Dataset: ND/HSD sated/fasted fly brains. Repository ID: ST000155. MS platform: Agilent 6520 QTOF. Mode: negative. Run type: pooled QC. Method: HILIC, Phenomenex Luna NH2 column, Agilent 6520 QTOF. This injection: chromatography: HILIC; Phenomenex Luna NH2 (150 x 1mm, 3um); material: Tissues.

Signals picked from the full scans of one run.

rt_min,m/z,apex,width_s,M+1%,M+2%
0.23,1010.024,8.2e2,52,-,-
0.23,984.003,7.4e2,11,-,-
0.35,292.891,7.3e2,7,-,-
0.40,227.201,1.3e3,65,-,-
0.40,256.234,8.3e2,16,-,-
0.43,968.005,7.2e2,29,-,-
0.68,261.058,7.3e2,54,-,-
0.70,249.034,8.6e2,22,-,-
0.85,202.985,7.7e2,16,-,-
0.87,256.236,7.6e2,35,-,-
0.92,271.085,6.9e2,33,-,-
0.97,249.036,1.0e3,37,-,-
1.07,241.215,7.1e2,21,-,-
1.23,437.221,8.7e2,23,-,-
1.27,968.001,7.6e2,38,-,-
1.27,375.167,6.9e2,18,-,-
1.28,208.072,7.3e2,12,-,-
1.38,201.026,7.5e2,13,-,-
1.41,249.033,1.1e3,15,-,-
1.43,248.971,2.1e3,86,-,-
1.43,112.985,9.7e2,28,-,-
1.55,486.451,2.2e3,9,34,-
1.55,622.541,1.1e3,12,-,-
1.55,679.550,9.3e2,7,-,-
1.55,430.389,8.7e2,10,-,-
1.55,388.815,7.8e2,17,-,-
1.55,675.520,7.1e2,7,-,-
1.55,621.558,7.0e2,7,-,-
1.55,284.265,6.9e2,19,-,-
1.56,611.548,2.4e3,12,-,-
1.56,567.515,1.8e3,10,-,-
1.56,566.349,1.0e3,12,-,-
1.56,677.537,9.9e2,9,63,-
1.56,679.566,9.6e2,9,-,-
1.56,535.514,7.9e2,4,-,-
1.58,698.415,2.1e3,8,-,-
1.58,235.181,1.2e3,11,-,-
1.58,699.427,1.0e3,6,-,-
1.58,459.327,8.5e2,12,-,-
1.58,1031.978,6.9e2,43,-,-
1.60,714.412,1.1e3,8,53,-
1.60,569.482,7.9e2,9,-,-
1.60,386.817,6.9e2,65,-,-
1.61,654.583,2.0e3,8,-,-
1.61,679.319,1.6e3,10,40,-
1.61,596.331,1.6e3,10,34,-
1.61,612.546,1.5e3,8,-,-
1.61,524.276,1.4e3,11,38,-
1.61,594.511,8.9e2,11,-,-
1.63,431.140,2.2e3,8,27,-
1.63,568.503,1.1e3,11,-,-
1.63,653.300,1.0e3,10,50,-
1.65,242.175,2.3e3,9,20,-
1.65,412.341,1.8e3,38,-,-
1.65,613.544,1.5e3,11,-,-
1.65,585.513,1.4e3,7,-,-
1.65,585.339,1.1e3,9,46,-
1.66,591.582,2.7e3,9,-,-
1.66,544.453,2.0e3,10,52,60
1.66,447.134,1.8e3,8,-,-
1.66,570.472,1.7e3,8,-,-
1.66,698.304,1.6e3,5,-,-
1.66,543.463,1.2e3,7,-,-
1.66,590.490,1.0e3,5,-,-
1.66,208.070,9.9e2,19,-,-
1.66,614.533,9.2e2,7,-,-
1.66,587.504,8.5e2,4,-,-
1.66,399.277,8.3e2,4,-,-
1.68,417.320,2.8e3,9,26,-
1.68,535.521,2.0e3,8,-,-
1.68,352.854,1.0e3,14,-,-
1.68,508.478,8.4e2,7,-,-
1.68,226.144,7.4e2,7,-,-
1.68,535.357,7.1e2,9,-,-
1.70,366.337,2.5e3,3,-,-
1.70,232.923,2.3e3,9,-,-
1.70,396.347,2.2e3,9,31,-
1.70,279.242,1.9e3,4,-,-
1.70,428.340,1.9e3,9,39,-
1.70,592.578,1.7e3,7,-,-
1.70,300.270,1.7e3,6,-,-
1.70,535.515,1.6e3,6,-,-
1.70,292.891,1.6e3,8,-,-
1.70,227.200,1.5e3,35,-,-
1.70,253.217,1.3e3,8,-,-
1.70,176.044,1.2e3,17,-,-
1.70,310.900,7.5e2,6,-,-
1.70,308.293,7.4e2,5,-,-
1.70,392.259,7.2e2,6,-,-
1.70,337.213,7.0e2,15,-,-
1.71,411.275,2.2e3,7,-,-
1.71,338.268,1.8e3,11,-,-
1.71,292.225,1.6e3,8,-,-
1.71,316.242,1.6e3,8,-,-
1.71,363.232,1.3e3,5,-,-
1.71,285.101,1.3e3,55,-,-
1.71,193.052,1.1e3,17,-,-
1.71,449.177,1.0e3,10,-,-
1.71,669.157,1.0e3,6,-,-
1.71,983.989,8.7e2,8,-,-
1.71,284.268,7.6e2,19,-,-
1.73,330.221,2.4e3,8,-,-
1.73,348.230,2.0e3,7,-,-
1.73,423.146,1.2e3,12,-,-
1.73,645.119,8.9e2,4,-,-
1.73,276.232,7.7e2,5,-,-
1.73,365.241,7.3e2,6,-,-
1.73,415.237,6.9e2,7,-,-
1.75,832.608,1.8e3,9,41,-
1.75,373.274,1.5e3,35,-,-
1.75,308.221,9.4e2,10,-,-
1.75,343.264,9.3e2,15,-,-
1.75,704.461,9.2e2,12,57,-
1.75,352.246,8.6e2,8,-,-
1.75,669.165,8.6e2,8,-,-
1.76,370.263,2.8e3,10,-,-
1.76,826.558,2.0e3,8,-,-
1.76,839.559,2.0e3,9,-,-
1.76,800.546,1.6e3,9,40,-
1.76,768.554,1.4e3,7,44,-
1.76,778.557,1.2e3,6,43,-
1.76,770.568,1.1e3,7,-,-
1.76,386.255,9.6e2,10,-,-
1.76,308.224,8.7e2,7,-,-
1.78,776.545,1.5e3,34,72,-
1.78,686.488,1.4e3,14,-,-
1.78,812.548,1.0e3,7,-,-
1.78,763.535,8.1e2,7,-,-
1.78,844.944,8.0e2,7,-,-
1.78,700.515,7.3e2,4,-,-
1.80,193.054,1.7e3,34,-,-
1.80,236.992,1.3e3,8,-,-
1.80,360.276,1.0e3,11,-,-
1.80,582.369,8.8e2,4,-,-
1.81,299.007,1.9e3,6,-,-
1.81,220.994,1.8e3,8,-,-
1.81,360.977,1.8e3,9,-,-
1.81,359.011,1.5e3,4,-,-
1.81,578.342,1.4e3,8,-,-
1.81,685.523,1.2e3,11,-,-
1.81,231.978,1.2e3,10,-,-
1.81,156.986,1.1e3,12,-,-
1.81,511.325,1.1e3,14,-,-
1.81,187.009,1.0e3,7,-,-
1.81,271.086,9.7e2,11,-,-
1.81,189.006,8.4e2,5,-,-
1.81,633.495,8.4e2,22,-,-
1.81,61.989,8.0e2,20,-,-
1.81,478.293,7.3e2,13,-,-
1.83,174.992,2.1e3,8,-,-
1.83,552.333,9.2e2,8,-,-
1.83,112.986,8.7e2,9,-,-
1.83,249.037,8.5e2,11,-,-
1.83,554.347,8.3e2,9,-,-
1.83,894.945,7.0e2,6,-,-
1.85,631.486,1.4e3,11,65,-
1.85,581.525,1.3e3,24,-,-
1.85,662.520,8.4e2,12,-,-
1.85,677.539,7.5e2,25,-,-
1.85,476.284,7.2e2,4,-,-
1.86,609.556,2.8e3,25,-,-
1.86,598.512,2.5e3,8,-,-
1.86,661.525,2.4e3,11,33,-
1.86,657.496,1.7e3,25,33,-
1.86,655.577,1.6e3,28,-,-
1.86,540.264,1.3e3,14,-,-
1.86,171.102,9.1e2,10,-,-
1.86,612.547,7.2e2,18,-,-
1.88,361.152,2.7e3,15,-,-
1.88,637.588,2.2e3,23,-,-
1.88,247.040,1.9e3,27,-,-
1.88,673.266,1.6e3,32,-,-
1.88,437.222,1.4e3,15,-,-
1.88,417.311,1.2e3,8,-,-
1.88,700.522,1.0e3,13,40,-
1.88,447.199,9.1e2,6,-,-
1.88,293.175,7.9e2,8,-,-
1.88,414.308,7.3e2,9,-,-
1.90,582.517,1.4e3,26,52,37
1.90,698.301,1.3e3,30,-,-
1.90,672.271,1.2e3,31,-,-
1.90,376.173,1.2e3,15,-,-
1.90,232.925,1.1e3,17,-,-
1.90,611.540,1.0e3,10,-,-
1.90,604.527,1.0e3,16,-,-
1.90,698.506,9.3e2,14,-,-
1.91,682.299,2.4e3,13,35,-
1.91,451.234,1.4e3,13,-,-
1.91,570.472,1.3e3,32,-,-
1.91,524.277,1.2e3,23,-,-
1.91,679.318,8.2e2,31,-,-
1.91,653.579,7.6e2,12,-,-
1.93,654.580,2.6e3,25,-,-
1.93,296.261,1.8e3,6,-,-
1.93,638.588,1.4e3,22,-,-
1.93,698.413,1.1e3,27,-,-
1.93,176.047,1.0e3,16,-,-
1.93,381.164,9.6e2,12,-,-
1.93,546.459,7.9e2,12,-,-
1.95,630.556,2.1e3,34,-,-
1.95,379.215,1.4e3,8,-,-
1.95,201.114,1.1e3,7,-,-
1.95,242.174,9.9e2,10,-,-
1.95,401.276,8.9e2,7,-,-
1.95,567.251,7.2e2,10,-,-
1.96,610.548,2.9e3,33,-,-
1.96,423.194,1.3e3,12,-,-
1.96,596.331,9.3e2,30,-,-
1.96,331.176,7.0e2,7,-,-
1.98,591.582,2.5e3,23,-,-
1.98,145.049,1.0e3,20,-,-
1.98,432.173,8.8e2,6,-,-
1.98,365.217,7.3e2,15,-,-
2.00,598.515,2.2e3,26,-,-
2.01,350.241,8.9e2,7,-,-
2.03,173.008,1.1e3,10,-,-
2.03,546.453,8.4e2,14,-,-
2.05,340.261,2.5e3,8,-,-
2.05,358.276,1.1e3,11,-,-
2.05,432.178,8.7e2,22,-,-
2.05,653.591,7.8e2,20,-,-
2.05,414.301,7.3e2,23,-,-
2.06,592.582,1.7e3,22,-,-
2.06,411.270,1.2e3,35,-,-
2.06,698.495,8.4e2,6,-,-
2.08,718.535,2.7e3,32,-,-
2.08,536.509,2.2e3,28,-,-
2.08,690.556,1.5e3,21,-,-
2.08,613.543,1.2e3,27,-,-
2.08,312.253,1.1e3,24,-,-
2.08,543.461,9.9e2,32,-,-
2.08,378.222,9.6e2,10,-,-
2.08,401.282,9.1e2,6,-,-
2.08,732.589,8.0e2,11,-,-
2.08,248.972,7.5e2,11,-,-
2.10,625.559,2.6e3,36,-,-
2.10,535.518,1.7e3,21,-,-
2.10,409.201,1.2e3,28,-,-
2.10,242.178,1.1e3,16,-,-
2.10,827.571,8.9e2,22,-,-
2.10,590.487,7.7e2,30,-,-
2.11,375.173,2.3e3,5,-,-
2.11,296.259,2.3e3,24,-,-
2.11,300.270,1.6e3,25,28,-
2.11,770.568,1.3e3,17,-,-
2.11,389.263,1.3e3,4,-,-
2.11,566.548,9.5e2,28,-,-
2.11,449.176,8.8e2,23,-,-
2.11,578.349,7.6e2,9,-,-
2.13,332.233,2.8e3,13,-,-
2.13,603.520,2.4e3,35,-,-
2.13,279.241,2.0e3,23,-,-
2.13,348.231,2.0e3,26,-,-
2.13,292.228,1.1e3,27,-,-
2.13,459.202,1.1e3,32,-,-
2.13,685.529,1.0e3,29,-,-
2.13,337.329,9.8e2,21,-,-
2.13,719.540,9.7e2,25,-,-
2.13,366.338,9.6e2,21,-,-
2.13,698.508,9.3e2,13,-,-
2.13,833.612,7.5e2,19,-,-
2.13,704.456,7.0e2,16,-,-
2.15,754.574,2.5e3,31,-,-
2.15,282.275,2.2e3,22,-,-
2.15,703.547,1.7e3,32,-,-
2.15,379.220,1.5e3,24,-,-
2.15,700.529,1.1e3,18,51,-
2.15,719.530,9.1e2,7,-,-
2.15,698.311,9.0e2,11,-,-
2.15,295.244,8.1e2,23,-,-
2.15,380.221,7.6e2,40,-,-
2.15,310.237,7.6e2,35,-,-
2.16,377.220,2.8e3,25,-,-
2.16,387.273,2.5e3,18,-,-
2.16,415.303,2.0e3,27,27,-
2.16,597.516,1.3e3,20,-,-
2.16,253.219,8.9e2,11,-,-
2.16,737.491,8.9e2,15,-,-
2.16,364.232,7.9e2,13,-,-
2.18,282.278,2.3e3,20,-,-
2.18,330.221,1.9e3,22,-,-
2.18,388.276,1.3e3,26,-,-
2.18,346.216,1.2e3,28,-,-
2.18,391.229,1.1e3,11,-,-
2.18,395.219,1.1e3,20,-,-
2.18,404.298,1.0e3,15,-,-
2.18,403.307,9.3e2,17,-,-
2.18,794.575,8.3e2,10,-,-
2.18,334.235,8.0e2,19,-,-
2.18,392.254,7.2e2,7,-,-
2.20,393.215,2.5e3,41,-,-
2.20,732.580,1.0e3,15,-,-
2.20,848.621,8.7e2,19,-,-
2.20,758.600,8.5e2,15,-,-
2.20,362.208,7.3e2,19,-,-
2.20,333.232,7.1e2,15,-,-
2.21,396.347,1.3e3,20,-,-
2.21,690.552,1.3e3,13,-,-
2.21,338.269,1.2e3,19,-,-
2.21,404.291,9.8e2,9,-,-
2.21,202.986,7.9e2,6,-,-
2.21,60.018,7.3e2,25,-,-
2.23,402.312,2.0e3,20,-,-
2.23,544.452,1.4e3,33,53,-
2.23,447.191,1.3e3,27,-,-
2.23,401.283,9.4e2,9,-,-
2.25,375.177,1.3e3,7,-,-
2.25,316.240,1.1e3,17,-,-
2.26,585.513,1.0e3,18,-,-
2.26,324.230,8.5e2,13,-,-
2.26,201.024,8.3e2,9,-,-
2.28,350.238,1.2e3,17,-,-
2.28,604.520,1.2e3,29,-,-
2.28,363.228,1.0e3,17,-,-
2.28,704.552,8.6e2,18,-,-
2.30,698.418,7.2e2,5,-,-
2.30,358.268,6.9e2,12,-,-
2.31,378.221,9.4e2,13,-,-
2.31,578.341,7.2e2,20,-,-
2.31,254.247,7.1e2,18,-,-
2.43,603.515,8.5e2,8,-,-
2.46,387.270,1.2e3,8,-,-
2.46,346.211,9.8e2,6,-,-
2.46,350.242,8.9e2,18,-,-
2.46,334.232,7.0e2,11,-,-
2.48,563.550,2.1e3,12,-,-
2.48,336.327,1.9e3,11,37,-
2.48,393.219,1.5e3,7,-,-
2.48,330.223,1.4e3,9,-,-
2.48,902.524,1.1e3,16,76,-
2.48,535.520,8.5e2,5,-,-
2.48,306.906,8.1e2,9,-,-
2.48,685.525,8.1e2,18,-,-
2.48,719.539,7.8e2,12,-,-
2.48,385.174,7.7e2,12,-,-
2.48,732.587,7.2e2,16,-,-
2.50,136.936,2.5e3,18,-,-
2.50,689.550,2.0e3,18,-,-
2.50,174.955,1.9e3,18,-,-
2.50,296.260,1.9e3,16,-,-
2.50,186.973,1.8e3,15,-,-
2.50,591.581,1.6e3,16,60,-
2.50,723.984,1.4e3,10,-,-
2.50,710.974,1.1e3,11,-,-
2.50,580.346,1.1e3,4,-,-
2.50,300.269,1.0e3,12,-,-
2.50,900.510,9.6e2,10,55,-
2.50,916.502,9.4e2,12,-,-
2.50,698.505,9.3e2,18,-,-
2.50,690.540,8.5e2,21,-,-
2.50,314.269,8.2e2,8,-,-
2.51,536.508,1.3e3,16,39,-
2.51,261.063,1.2e3,19,-,-
2.51,357.275,9.8e2,9,-,-
2.51,888.469,8.1e2,8,-,-
2.51,366.335,7.4e2,11,-,-
2.51,914.490,7.0e2,9,-,-
2.53,372.866,2.9e3,17,-,-
2.53,279.238,1.8e3,15,-,-
2.53,173.957,1.7e3,10,-,-
2.53,447.135,1.3e3,17,-,-
2.53,631.483,1.3e3,14,-,-
2.53,452.215,1.0e3,14,47,-
2.53,155.946,9.5e2,18,-,-
2.53,686.489,9.4e2,14,-,-
2.53,276.877,9.2e2,15,-,-
2.53,285.101,9.2e2,9,-,-
2.53,414.821,8.4e2,7,-,-
2.53,212.072,7.9e2,18,-,-
2.53,156.945,7.9e2,19,-,-
2.53,491.798,7.2e2,17,-,-
2.55,227.201,2.5e3,21,-,-
2.55,253.020,2.1e3,18,-,-
2.55,196.903,1.9e3,17,-,-
2.55,246.940,1.8e3,18,-,-
2.55,193.053,1.4e3,22,-,-
2.55,551.141,1.4e3,16,46,-
2.55,374.287,1.3e3,7,-,-
2.55,565.538,1.2e3,18,56,-
2.55,275.879,1.1e3,16,-,-
2.55,393.214,1.0e3,15,-,-
2.55,295.887,9.5e2,12,-,-
2.55,583.082,8.0e2,13,-,-
2.55,395.387,7.6e2,17,-,-
2.56,312.986,2.8e3,17,-,-
2.56,264.160,2.3e3,19,-,-
2.56,345.016,1.8e3,7,-,-
2.56,390.966,1.4e3,15,-,-
2.56,253.217,1.4e3,25,-,-
2.56,413.824,1.2e3,14,-,-
2.56,621.131,1.1e3,17,42,83
2.56,312.255,9.7e2,16,-,-
2.56,788.539,7.5e2,4,-,-
2.56,293.043,7.1e2,11,-,-
2.58,311.900,2.8e3,15,-,-
2.58,312.899,2.4e3,17,-,-
2.58,256.235,2.2e3,24,-,-
2.58,490.800,1.9e3,17,-,-
2.58,625.554,1.1e3,6,-,-
2.58,115.040,1.0e3,20,-,-
